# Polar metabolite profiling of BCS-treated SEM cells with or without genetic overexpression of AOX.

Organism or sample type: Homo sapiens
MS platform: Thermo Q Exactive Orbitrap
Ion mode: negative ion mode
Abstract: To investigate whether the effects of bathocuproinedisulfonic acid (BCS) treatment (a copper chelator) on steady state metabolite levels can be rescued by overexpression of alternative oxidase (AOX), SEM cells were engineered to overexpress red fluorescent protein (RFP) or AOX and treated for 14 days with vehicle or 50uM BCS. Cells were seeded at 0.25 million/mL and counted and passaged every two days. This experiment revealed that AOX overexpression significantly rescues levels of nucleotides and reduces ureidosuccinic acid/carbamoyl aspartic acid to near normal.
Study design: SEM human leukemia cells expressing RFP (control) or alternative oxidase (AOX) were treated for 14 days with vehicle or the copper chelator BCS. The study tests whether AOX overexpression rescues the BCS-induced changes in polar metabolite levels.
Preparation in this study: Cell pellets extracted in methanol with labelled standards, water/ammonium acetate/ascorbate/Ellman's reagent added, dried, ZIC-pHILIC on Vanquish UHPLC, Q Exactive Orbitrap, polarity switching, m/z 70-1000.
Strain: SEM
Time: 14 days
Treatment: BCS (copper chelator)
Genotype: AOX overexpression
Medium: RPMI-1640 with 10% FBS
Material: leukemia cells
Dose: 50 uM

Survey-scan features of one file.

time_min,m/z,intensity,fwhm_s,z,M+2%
7.17,165.067,1.8e5,10,-,-
7.17,389.013,1.6e5,7,-,-
7.17,439.044,1.6e5,6,-,-
7.17,333.046,1.5e5,7,-,-
7.17,167.992,1.4e5,9,-,-
7.17,275.040,1.4e5,9,-,-
7.17,505.002,1.4e5,7,-,-
7.17,201.981,1.4e5,10,-,-
7.17,564.009,1.3e5,6,-,-
7.17,114.019,1.3e5,50,-,-
7.17,273.073,1.2e5,6,-,-
7.17,163.061,1.2e5,9,-,-
7.17,130.039,1.1e5,9,-,-
7.17,159.030,1.1e5,7,-,-
7.17,288.975,1.1e5,9,-,-
7.17,379.991,1.0e5,8,-,-
7.17,127.076,9.8e4,74,-,-
7.17,161.045,9.1e4,25,-,-
7.17,389.052,8.8e4,10,-,-
7.17,90.028,8.7e4,14,-,-
7.17,109.040,8.4e4,34,-,-
7.17,639.073,8.2e4,4,-,-
7.17,651.091,8.2e4,9,-,-
7.17,535.981,8.1e4,7,-,-
7.17,205.035,8.0e4,16,-,-
7.17,389.818,8.0e4,6,-,-
7.17,177.092,7.5e4,57,-,-
7.17,362.041,6.4e4,5,-,-
7.17,289.055,6.3e4,6,-,-
7.17,468.964,6.2e4,9,-,-
7.17,571.016,6.2e4,9,-,-
7.19,565.005,5.9e5,6,1,13
7.19,493.063,3.5e5,7,1,-
7.19,319.048,2.2e5,6,-,-
7.19,373.021,1.6e5,15,-,-
7.19,520.959,1.4e5,9,-,-
7.19,256.046,7.0e4,9,-,-
7.20,126.905,6.4e5,10,-,-
7.20,322.004,4.2e5,10,-,-
7.20,122.007,3.7e5,9,-,-
7.20,203.019,3.6e5,9,-,-
7.20,519.966,2.5e5,8,-,-
7.20,126.020,2.1e5,10,-,-
7.20,423.059,2.1e5,16,-,-
7.20,579.001,2.1e5,10,1,-
7.20,594.962,2.1e5,7,-,-
7.20,334.990,1.9e5,8,-,-
7.20,485.077,1.9e5,6,-,-
7.20,533.984,1.9e5,6,-,-
7.20,187.025,1.8e5,10,-,-
7.20,296.476,1.7e5,9,-,-
7.20,280.068,1.7e5,9,-,-
7.20,232.006,1.6e5,7,-,-
7.20,293.051,1.5e5,9,-,-
7.20,244.007,9.7e4,5,-,-
7.20,276.999,9.5e4,10,-,-
7.20,492.067,9.2e4,7,-,-
7.20,139.999,8.6e4,6,-,-
7.20,149.045,8.5e4,9,-,-
7.20,154.996,8.3e4,7,-,-
7.20,74.025,8.2e4,15,-,-
7.20,118.041,7.8e4,25,-,-
7.20,275.021,7.7e4,7,-,-
7.20,595.953,6.5e4,7,-,-
7.22,292.011,2.8e5,9,-,-
7.22,116.072,1.2e6,12,-,-
7.22,518.962,1.2e6,8,-,-
7.22,114.056,1.1e6,6,-,-
7.22,241.020,7.4e5,7,-,-
7.22,150.002,4.8e5,10,-,-
7.22,197.030,4.2e5,7,-,-
7.22,294.993,3.7e5,15,-,-
7.22,393.037,3.2e5,10,-,-
7.22,406.993,2.6e5,6,1,-
7.22,318.932,1.6e5,9,-,-
7.22,425.003,1.5e5,9,-,-
7.22,197.045,1.4e5,9,-,-
7.22,431.094,1.4e5,12,-,-
7.22,387.821,1.2e5,12,-,-
7.22,336.987,1.1e5,7,-,-
7.22,121.082,9.7e4,7,-,-
7.22,304.067,9.6e4,9,-,-
7.22,395.000,9.2e4,7,-,-
7.22,215.837,8.8e4,6,-,-
7.22,316.739,6.7e4,7,-,-
7.24,275.003,7.2e5,7,-,-
7.24,275.996,5.7e5,9,-,-
7.24,240.012,6.4e4,7,-,-
7.25,152.996,8.7e5,9,-,-
7.25,115.003,4.3e5,12,-,-
7.25,231.014,2.2e5,7,-,-
7.25,151.026,1.9e5,9,-,-
7.25,270.101,1.7e5,50,-,-
7.25,502.980,1.5e5,6,-,-
7.25,274.480,1.3e5,9,2,-
7.25,219.014,1.1e5,16,-,-
7.25,319.987,1.1e5,10,-,-
7.25,293.996,7.9e4,13,-,-
7.25,133.014,6.2e4,23,-,-
7.25,252.486,5.8e4,3,-,-
7.27,85.029,1.3e6,21,-,-
7.27,94.980,9.3e5,4,-,-
7.27,405.028,4.6e5,6,-,-
7.27,245.039,4.5e5,10,-,-
7.27,298.003,1.2e5,12,-,-
7.27,423.039,1.1e5,4,-,-
7.27,217.016,1.1e5,16,-,-
7.27,525.045,8.6e4,12,-,-
7.27,278.013,7.4e4,10,-,-
7.27,100.012,7.4e4,25,-,-
7.27,421.002,7.4e4,7,-,-
7.27,247.046,7.2e4,4,-,-
7.30,367.006,4.4e5,19,1,-
7.30,169.016,2.7e5,75,-,-
7.30,343.029,1.5e5,7,-,-
7.30,228.996,1.2e5,8,-,-
7.30,246.042,7.1e4,10,-,-
7.30,183.012,7.0e4,6,-,-
7.30,281.028,6.8e4,6,-,-
7.32,362.993,1.3e6,3,1,-
7.32,275.013,1.1e6,3,1,-
7.32,138.986,7.2e5,10,-,-
7.32,229.986,4.9e5,3,1,-
7.32,586.992,4.6e5,3,1,13
7.32,350.977,3.1e5,3,1,-
7.32,228.012,2.7e5,3,-,-
7.32,260.992,2.6e5,3,-,-
7.32,426.937,1.8e5,4,1,-
7.32,275.979,1.7e5,9,-,-
7.32,245.015,1.5e5,4,-,-
7.32,276.987,1.2e5,4,-,-
7.32,398.958,9.6e4,6,-,-
7.32,139.005,9.2e4,6,-,-
7.32,146.025,9.1e4,47,-,-
7.32,416.946,8.6e4,9,-,-
7.32,407.027,8.1e4,13,-,-
7.32,261.980,7.3e4,4,-,-
7.32,321.985,7.1e4,7,-,-
7.32,375.038,7.0e4,3,-,-
7.34,135.030,9.5e5,19,-,-
7.34,372.971,2.1e5,48,-,-
7.34,265.056,2.1e5,9,1,-
7.34,197.977,1.2e5,25,-,-
7.34,255.062,7.6e4,10,-,-
7.34,305.051,7.1e4,17,-,-
7.34,334.995,6.9e4,16,-,-
7.37,120.070,9.0e5,13,-,-
7.37,143.108,8.0e5,82,-,-
7.37,112.988,5.5e5,12,-,-
7.37,115.059,2.6e5,13,-,-
7.37,141.019,2.3e5,36,-,-
7.37,164.989,2.1e5,26,-,-
7.37,136.040,2.1e5,62,-,-
7.37,460.077,1.8e5,19,-,-
7.37,215.020,1.7e5,9,-,-
7.37,303.035,1.5e5,18,-,-
7.37,379.978,1.5e5,27,-,-
7.37,157.050,1.0e5,51,-,-
7.37,197.994,8.6e4,15,-,-
7.37,100.004,6.7e4,15,-,-
7.39,461.074,6.9e5,18,1,-
7.39,87.009,8.7e5,25,-,-
7.39,123.015,7.5e5,12,-,-
7.39,397.963,3.8e5,3,-,-
7.39,151.061,3.0e5,13,-,-
7.39,229.986,3.0e5,3,-,-
7.39,625.952,1.1e5,6,-,-
7.39,185.082,1.1e5,54,-,-
7.39,169.087,9.1e4,22,-,-
7.39,351.073,7.5e4,10,-,-
7.39,74.025,6.5e4,14,-,-
7.39,96.009,6.2e4,10,-,-
7.39,480.088,6.0e4,15,-,-
7.42,171.030,8.0e5,29,-,-
7.42,182.999,1.7e5,29,-,-
7.42,158.003,5.8e4,9,-,-
7.44,531.116,8.4e4,13,-,-
7.44,263.066,7.6e4,15,-,-
7.44,476.085,2.0e5,13,-,-
7.44,98.025,1.4e5,59,-,-
7.44,355.052,1.3e5,15,-,-
7.44,356.998,1.3e5,17,1,7
7.44,152.981,6.8e4,19,-,-
7.47,89.024,1.3e6,6,-,-
7.47,75.009,1.1e6,57,-,-
7.47,187.097,2.9e5,25,-,-
7.47,170.008,1.8e5,63,-,-
7.47,169.000,1.3e5,41,-,-
7.47,219.031,1.1e5,9,-,-
7.47,527.043,6.6e4,15,-,-
7.47,172.033,6.2e4,13,-,-
7.47,200.174,5.8e4,16,-,-
7.49,487.093,1.1e5,15,1,-
7.49,549.986,8.1e4,12,-,-
7.49,297.047,3.1e5,50,-,-
7.49,305.032,2.6e5,17,-,-
7.49,127.999,2.3e5,42,-,-
7.49,453.088,1.1e5,15,-,-
7.49,323.043,1.1e5,6,-,-
7.49,375.074,1.0e5,12,-,-
